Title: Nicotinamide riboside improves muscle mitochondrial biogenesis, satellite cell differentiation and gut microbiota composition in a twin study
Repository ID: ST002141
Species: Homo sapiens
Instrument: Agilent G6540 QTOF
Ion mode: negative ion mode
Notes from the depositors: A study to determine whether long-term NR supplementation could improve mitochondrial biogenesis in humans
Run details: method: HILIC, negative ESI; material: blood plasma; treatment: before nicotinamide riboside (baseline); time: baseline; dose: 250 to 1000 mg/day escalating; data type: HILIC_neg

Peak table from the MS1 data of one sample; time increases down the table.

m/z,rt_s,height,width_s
594.987,236,7.6e2,9
306.997,237,9.7e2,13
579.000,237,9.6e2,10
410.996,237,8.8e2,9
489.000,237,8.8e2,9
803.008,237,8.1e2,20
751.003,237,8.0e2,17
394.996,237,7.8e2,6
336.991,238,1.0e3,33
675.005,238,8.9e2,21
370.998,238,8.3e2,13
514.995,238,7.9e2,7
709.007,238,7.9e2,7
578.993,238,7.9e2,4
658.998,238,9.9e2,7
603.001,238,9.4e2,29
460.993,238,8.0e2,9
364.995,238,7.8e2,6
340.999,239,1.0e3,5
616.999,239,1.0e3,11
568.998,239,9.3e2,6
364.986,239,9.1e2,10
544.993,239,9.1e2,7
525.001,239,8.3e2,6
789.003,239,8.1e2,39
836.999,239,7.7e2,10
484.995,240,9.9e2,29
352.991,240,9.1e2,7
642.996,240,9.0e2,9
697.008,240,8.8e2,7
739.005,240,8.4e2,10
628.999,240,8.2e2,19
885.007,240,8.0e2,26
570.995,240,1.0e3,7
455.001,240,9.9e2,25
531.000,240,9.4e2,14
256.988,240,8.3e2,11
412.996,240,8.2e2,7
398.995,240,8.0e2,8
745.005,240,7.7e2,5
470.996,241,1.2e3,8
414.998,241,1.2e3,7
744.996,241,9.4e2,37
296.997,241,8.7e2,4
352.985,241,8.1e2,5
727.000,241,8.0e2,13
426.989,241,1.0e3,15
502.997,241,9.7e2,35
446.996,241,9.5e2,19
663.008,241,8.8e2,4
731.005,241,8.4e2,29
893.008,241,8.1e2,46
760.994,241,7.9e2,7
547.005,241,7.8e2,7
735.006,241,7.7e2,21
544.998,242,1.0e3,9
482.993,242,1.0e3,13
464.997,242,9.8e2,30
725.003,242,9.1e2,10
831.005,242,9.1e2,15
677.003,242,8.8e2,20
651.004,242,8.7e2,9
592.998,242,8.7e2,29
909.006,242,8.6e2,20
678.996,242,7.7e2,6
483.002,243,1.0e3,13
392.990,243,9.6e2,14
354.986,243,9.2e2,6
588.991,243,9.1e2,7
438.999,243,9.1e2,14
430.998,243,8.8e2,5
444.986,243,8.1e2,3
608.999,243,1.0e3,15
576.997,243,9.4e2,12
520.996,243,8.8e2,19
815.008,243,8.8e2,18
630.999,243,8.8e2,31
641.002,243,8.6e2,4
168.990,243,8.2e2,13
611.006,243,7.9e2,21
859.021,243,7.7e2,6
566.996,244,1.0e3,19
428.990,244,9.2e2,10
424.994,244,9.1e2,5
230.988,244,9.0e2,9
604.997,244,8.8e2,24
694.996,244,8.4e2,18
759.005,244,8.0e2,13
703.001,244,7.9e2,17
330.997,244,7.8e2,14
466.998,244,1.1e3,28
596.997,244,1.1e3,24
625.009,244,1.0e3,4
701.005,244,9.8e2,56
341.003,244,9.6e2,4
450.989,244,9.3e2,6
292.989,244,9.3e2,28
709.001,244,9.1e2,22
594.997,245,1.1e3,12
599.003,245,9.3e2,40
683.003,245,9.1e2,15
460.996,245,8.9e2,24
684.998,245,7.9e2,15
638.998,246,1.0e3,21
643.006,246,9.4e2,6
506.996,246,1.1e3,31
626.998,246,9.7e2,43
496.995,246,9.3e2,6
247.000,246,7.9e2,8
415.001,247,8.4e2,6
228.994,247,7.7e2,9
649.002,247,1.0e3,24
452.999,247,1.0e3,33
669.001,247,9.4e2,26
420.999,247,9.3e2,15
663.001,247,9.2e2,41
560.997,247,9.0e2,58
705.000,247,8.1e2,40
192.991,247,8.0e2,17
811.001,247,7.9e2,12
725.008,247,7.8e2,4
548.997,248,1.0e3,24
879.008,248,9.9e2,12
380.995,248,9.1e2,16
291.004,248,9.0e2,14
519.004,248,8.6e2,6
366.994,248,8.5e2,18
713.001,248,8.5e2,9
653.005,248,8.3e2,7
373.001,248,8.0e2,11
769.005,248,7.8e2,13
661.004,248,7.8e2,23
845.014,248,7.8e2,23
721.002,248,7.7e2,9
632.994,248,7.7e2,18
859.005,248,7.6e2,6
458.997,249,1.2e3,7
386.991,249,1.2e3,13
613.001,249,1.1e3,43
440.993,249,1.1e3,15
679.004,249,1.0e3,29
550.997,249,9.7e2,18
689.002,249,9.6e2,25
259.000,249,9.6e2,3
619.004,249,9.5e2,14
505.000,249,9.5e2,17
384.995,249,9.1e2,13
821.003,249,8.9e2,39
444.994,249,8.5e2,8
278.988,249,8.5e2,9
913.006,249,8.4e2,6
558.994,249,8.4e2,15
284.999,249,8.3e2,11
526.999,249,8.3e2,15
895.001,249,8.0e2,7
242.988,249,8.0e2,7
740.999,249,7.9e2,32
396.999,249,7.8e2,6
292.992,249,7.7e2,7
893.003,249,7.6e2,25
378.998,249,1.2e3,32
659.003,249,1.0e3,13
430.996,249,9.8e2,15
332.998,249,9.8e2,26
642.999,249,9.0e2,10
609.005,249,8.9e2,6
570.998,249,8.7e2,13
318.990,249,8.6e2,4
674.998,249,8.5e2,17
252.992,249,8.5e2,6
465.002,249,8.3e2,15
671.000,249,8.1e2,36
274.994,250,1.2e3,25
382.997,250,1.1e3,24
450.995,250,9.6e2,9
250.994,250,9.3e2,29
719.002,250,9.1e2,39
476.993,250,8.8e2,10
502.998,250,8.2e2,19
342.992,250,7.8e2,6
763.000,250,7.7e2,28
350.992,251,1.2e3,45
334.993,251,1.1e3,16
597.004,251,1.0e3,6
690.998,251,9.5e2,17
517.002,251,9.3e2,6
911.008,251,8.5e2,19
320.997,251,8.0e2,11
734.996,251,8.0e2,13
726.999,251,8.0e2,18
497.000,251,1.1e3,37
396.994,251,1.1e3,30
634.996,251,1.1e3,20
400.989,251,1.1e3,5
581.001,251,1.1e3,32
300.992,251,1.0e3,29
440.995,251,9.9e2,24
598.998,251,9.7e2,5
424.996,251,9.5e2,7
352.991,251,8.7e2,7
687.002,251,8.5e2,26
540.991,251,8.4e2,9
589.002,251,7.8e2,7
346.995,252,9.9e2,27
266.990,252,9.5e2,6
544.992,252,9.2e2,22
338.994,252,8.9e2,7
286.994,252,8.7e2,3
531.001,252,8.6e2,14
641.007,252,7.8e2,4
624.999,252,7.7e2,29
555.000,252,1.1e3,26
621.000,252,1.1e3,15
450.999,252,1.1e3,11
314.992,252,1.0e3,35
500.999,252,9.7e2,15
312.991,252,9.6e2,7
579.005,252,9.4e2,9
436.996,252,8.6e2,18
378.992,252,8.5e2,6
296.998,252,8.3e2,9
640.996,252,8.1e2,9
723.004,252,7.8e2,28
564.999,253,1.2e3,72
322.993,253,1.1e3,16
448.999,253,1.1e3,42
444.990,253,1.1e3,5
569.005,253,9.2e2,17
468.998,253,9.1e2,13
696.997,253,9.0e2,23
130.992,253,8.8e2,26
414.998,253,8.4e2,12
600.995,253,8.0e2,5
725.000,253,7.8e2,6
801.004,253,7.7e2,20
384.993,254,1.1e3,17
650.999,254,9.2e2,9
302.992,254,8.6e2,7
590.996,254,7.9e2,6
342.987,254,7.9e2,9
751.007,254,7.8e2,6
767.005,254,7.7e2,21
572.996,254,1.2e3,21
536.997,254,9.5e2,19
780.999,254,8.4e2,32
616.995,255,9.3e2,15
462.999,255,9.1e2,18
603.000,255,9.0e2,8
796.998,255,8.1e2,7
520.990,255,7.9e2,8
667.003,255,7.9e2,12
480.994,255,1.1e3,8
490.994,255,1.1e3,23
230.988,255,1.1e3,26
400.994,255,1.0e3,17
370.994,255,8.2e2,27
516.994,256,9.0e2,15
605.000,256,8.8e2,20
983.014,256,8.2e2,6
488.993,257,1.2e3,22
314.988,257,8.8e2,6
798.998,257,8.6e2,28
528.995,257,8.5e2,5
779.005,257,9.8e2,23
606.993,257,9.6e2,7
487.000,257,9.0e2,7
530.988,257,8.3e2,5
644.999,257,8.1e2,4
236.979,257,8.0e2,6
366.994,258,1.0e3,5
456.997,258,9.5e2,10
380.994,258,8.3e2,17
514.996,258,1.0e3,9
588.989,258,9.1e2,9
682.994,258,8.7e2,16
805.010,258,7.7e2,18
410.996,258,7.7e2,4
541.000,260,1.1e3,17
470.993,260,9.5e2,10
262.993,260,9.1e2,17
160.841,260,7.6e2,9
388.995,260,8.8e2,27
446.995,260,8.1e2,10
331.000,260,8.1e2,6
729.005,260,7.8e2,14
376.989,261,1.1e3,12
426.990,261,1.0e3,19
312.992,261,8.2e2,4
654.994,261,7.7e2,13
781.003,261,7.6e2,15
386.993,262,1.0e3,17
510.994,262,9.9e2,26
228.992,262,8.8e2,20
134.865,262,8.7e2,21
722.994,262,7.9e2,7
367.001,262,7.7e2,7
524.996,262,1.1e3,10
454.996,262,9.5e2,18
404.999,262,9.2e2,14
338.994,262,9.1e2,14
733.004,262,9.1e2,4
542.992,262,8.9e2,16
500.993,262,8.9e2,14
259.000,262,8.8e2,18
493.005,262,8.2e2,4
681.003,262,8.1e2,16
402.999,262,8.1e2,14
288.993,262,7.7e2,12
522.998,263,1.1e3,26
568.995,263,9.3e2,13
515.001,263,8.7e2,6
731.005,263,8.2e2,6
761.002,263,8.0e2,3
833.011,263,7.9e2,28
432.996,263,1.1e3,62
324.995,263,9.8e2,17
218.989,263,9.7e2,13
450.993,263,9.5e2,15
584.997,263,9.0e2,16
744.990,263,8.1e2,17
330.983,263,7.7e2,9
434.993,264,1.2e3,37
356.995,264,1.0e3,12
583.000,264,1.0e3,12
615.001,264,9.8e2,54
464.996,264,9.4e2,10
819.007,264,9.3e2,22
324.991,264,9.3e2,11
242.988,264,8.8e2,16
643.000,264,8.6e2,9
721.002,264,8.6e2,13
420.996,264,8.5e2,14
684.998,264,8.4e2,14
657.006,264,8.4e2,5
618.998,264,8.4e2,13
943.004,264,8.0e2,28
170.944,264,7.9e2,13
438.996,265,1.1e3,29
340.997,265,1.0e3,15
548.998,265,9.4e2,12
505.002,265,8.8e2,15
747.003,265,8.4e2,40
659.005,265,7.9e2,8
835.014,265,7.8e2,8
699.004,265,1.1e3,45
250.994,265,1.1e3,8
594.992,265,9.8e2,21
334.996,265,9.4e2,15
550.993,265,9.3e2,10
372.993,265,9.3e2,16
631.004,265,8.6e2,6
392.993,265,8.5e2,9
597.004,265,8.5e2,15
494.999,265,7.8e2,5
587.000,266,1.1e3,47
534.996,266,1.0e3,28
422.995,266,9.3e2,10
317.002,266,8.8e2,5
633.007,266,8.7e2,6
274.997,266,8.1e2,6
502.991,266,7.9e2,7
793.003,266,7.7e2,15
469.000,266,7.7e2,6
318.988,266,1.1e3,17
713.001,266,1.0e3,20
423.001,266,1.0e3,34
489.000,266,9.3e2,6
462.991,266,8.4e2,10
673.003,266,8.3e2,11
651.007,266,8.3e2,6
620.992,266,8.2e2,6
861.002,266,8.1e2,14
394.989,267,1.0e3,14
694.995,267,7.8e2,6
364.990,267,7.8e2,11
725.003,267,7.7e2,17
383.000,268,9.3e2,8
608.998,268,9.2e2,24
570.995,268,8.6e2,10
560.994,268,8.1e2,15
484.998,268,7.8e2,4
456.987,268,7.6e2,4
478.992,268,1.1e3,6
622.989,268,9.3e2,4
384.999,268,9.2e2,7
538.994,268,9.0e2,7
488.994,268,8.9e2,10
280.986,268,8.7e2,17
627.006,268,8.7e2,7
517.003,268,8.6e2,4
783.005,268,8.5e2,10
474.992,268,8.2e2,3
537.002,268,7.7e2,9
456.992,269,8.6e2,6
640.997,269,8.0e2,13
658.997,269,1.1e3,9
302.990,269,1.1e3,15
444.988,269,8.8e2,15
855.002,269,8.3e2,24
574.999,269,8.1e2,22
